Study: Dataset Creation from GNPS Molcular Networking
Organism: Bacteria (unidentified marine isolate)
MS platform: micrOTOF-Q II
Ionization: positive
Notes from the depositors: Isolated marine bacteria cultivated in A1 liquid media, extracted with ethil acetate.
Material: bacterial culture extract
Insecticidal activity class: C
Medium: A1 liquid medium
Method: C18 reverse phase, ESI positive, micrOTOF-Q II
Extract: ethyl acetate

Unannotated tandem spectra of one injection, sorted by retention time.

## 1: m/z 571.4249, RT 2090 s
Product m/z,relative abundance %
117.087,68
133.086,100
265.188,41
297.308,74
303.241,57
309.202,47
327.196,33
337.302,25
341.337,48
353.214,89
371.231,80
375.187,25
377.222,74
385.361,55
419.239,44
429.256,45
441.272,27
464.260,32
471.316,57
485.284,24
487.303,28
503.283,38
525.299,25
527.366,31
567.292,35
569.314,37
571.419,88

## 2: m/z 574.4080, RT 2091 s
Product m/z,relative abundance %
133.086,83
276.162,34
283.164,60
292.224,56
297.324,33
325.247,32
333.183,32
336.235,33
341.354,38
358.322,32
377.214,100
378.224,48
385.369,90
386.378,31
417.735,32
419.239,44
435.224,44
439.749,59
441.269,30
469.357,30
487.317,70
525.286,85
569.333,32

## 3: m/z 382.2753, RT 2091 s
Product m/z,relative abundance %
98.002,2
99.020,10
126.035,23
127.039,5
128.023,3
144.087,1
297.187,1
336.197,2
340.173,2
349.758,1
380.355,3
382.277,100

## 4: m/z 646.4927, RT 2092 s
Product m/z,relative abundance %
189.893,1
257.161,1
265.159,1
277.715,1
280.191,3
283.261,2
291.203,1
294.279,2
294.708,2
295.681,2
298.233,1
301.708,2
309.203,1
311.289,4
332.290,1
353.234,1
357.324,1
377.200,1
384.228,2
389.203,1
393.180,2
398.327,1
411.349,1
447.270,2
479.264,1
513.298,1
549.612,1
593.387,1
600.506,1
611.495,1
621.392,1
628.623,1
643.456,2
644.508,2
644.630,2
646.490,100

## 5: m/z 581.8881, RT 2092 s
Product m/z,relative abundance %
107.080,11
130.153,16
133.091,9
145.112,10
169.186,13
249.103,13
262.132,10
284.139,11
285.274,10
297.179,10
308.279,10
311.298,21
315.178,9
318.174,11
319.222,10
326.362,11
327.205,11
337.216,9
354.200,10
371.226,15
401.226,10
409.220,9
441.340,40
472.348,11
495.198,11
499.451,11
513.859,10
527.353,16
551.803,10
555.617,10
567.450,17
570.304,12
578.640,28
579.663,100
580.374,10

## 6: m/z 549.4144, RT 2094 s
Product m/z,relative abundance %
125.130,7
133.087,16
265.155,6
271.307,6
281.244,6
283.172,17
285.281,27
296.322,14
297.330,14
298.345,100
299.349,25
309.182,9
318.723,6
327.196,8
333.180,12
341.349,18
342.353,6
343.324,9
353.229,17
377.203,11
385.362,9
398.255,6
421.249,7
486.303,7
491.425,7
529.323,7
547.386,14

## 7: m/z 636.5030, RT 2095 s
Product m/z,relative abundance %
95.081,5
111.112,6
135.087,5
257.253,5
264.211,7
274.184,7
277.214,5
293.202,8
295.678,5
297.223,6
298.716,6
299.358,9
300.719,8
301.276,100
311.287,8
319.303,8
330.246,6
335.261,9
336.253,7
336.730,7
347.203,8
357.738,7
359.307,28
371.373,5
387.131,5
417.357,9
429.295,7
456.236,6
487.868,5
529.355,6
574.385,7
591.408,9
623.493,7
633.464,12
634.454,22
634.734,6

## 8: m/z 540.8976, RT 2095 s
Product m/z,relative abundance %
117.986,34
170.150,31
271.156,100
276.155,43
287.266,43
291.320,39
292.056,45
321.240,38
327.194,37
329.293,38
333.135,31
341.198,36
343.219,31
353.175,43
355.058,31
355.217,28
358.327,36
365.281,29
372.250,30
373.191,32
391.362,39
397.302,45
398.308,38
440.307,31
443.270,38
457.376,30
458.270,38
460.111,53
478.103,40
479.108,41
482.412,36
495.824,28
501.338,65
502.132,32
526.396,28
538.491,85

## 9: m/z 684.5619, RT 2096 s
Product m/z,relative abundance %
101.064,1
117.088,2
127.150,1
131.104,1
133.084,1
265.170,1
285.280,7
286.279,2
306.732,1
323.211,1
329.306,5
330.314,1
341.331,1
373.328,1
425.306,1
479.388,1
480.397,1
519.427,1
667.585,1
684.560,100

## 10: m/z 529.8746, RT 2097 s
Product m/z,relative abundance %
74.935,52
105.008,46
117.099,55
130.160,72
135.110,51
271.164,48
278.841,52
297.303,52
309.177,53
314.752,46
377.209,51
418.383,46
442.288,64
457.266,66
459.282,74
460.261,49
463.266,52
466.152,61
481.254,71
495.319,48
510.383,49
514.391,71
522.797,51
525.283,71
527.390,100

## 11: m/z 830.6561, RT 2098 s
Product m/z,relative abundance %
133.083,48
279.021,19
296.142,68
327.695,62
337.927,14
345.293,19
352.231,46
356.070,22
359.039,41
365.312,33
371.251,24
375.234,36
387.236,32
394.249,32
403.225,27
416.265,67
452.391,69
459.793,18
471.105,21
488.335,41
492.811,18
520.432,37
581.948,66
605.402,14
609.841,23
631.129,30
644.448,33
652.949,17
677.420,42
691.374,36
727.563,32
782.422,20
787.421,24
827.721,19
828.311,22
830.650,100

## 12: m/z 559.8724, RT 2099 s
Product m/z,relative abundance %
102.123,16
107.105,6
120.078,12
130.040,9
177.100,5
280.178,6
283.196,4
296.936,5
353.212,6
354.178,4
360.210,6
393.340,5
397.241,4
401.229,4
464.334,5
491.424,5
499.283,5
512.315,4
514.352,4
516.373,6
516.806,4
524.369,4
540.474,5
553.300,6
557.442,100
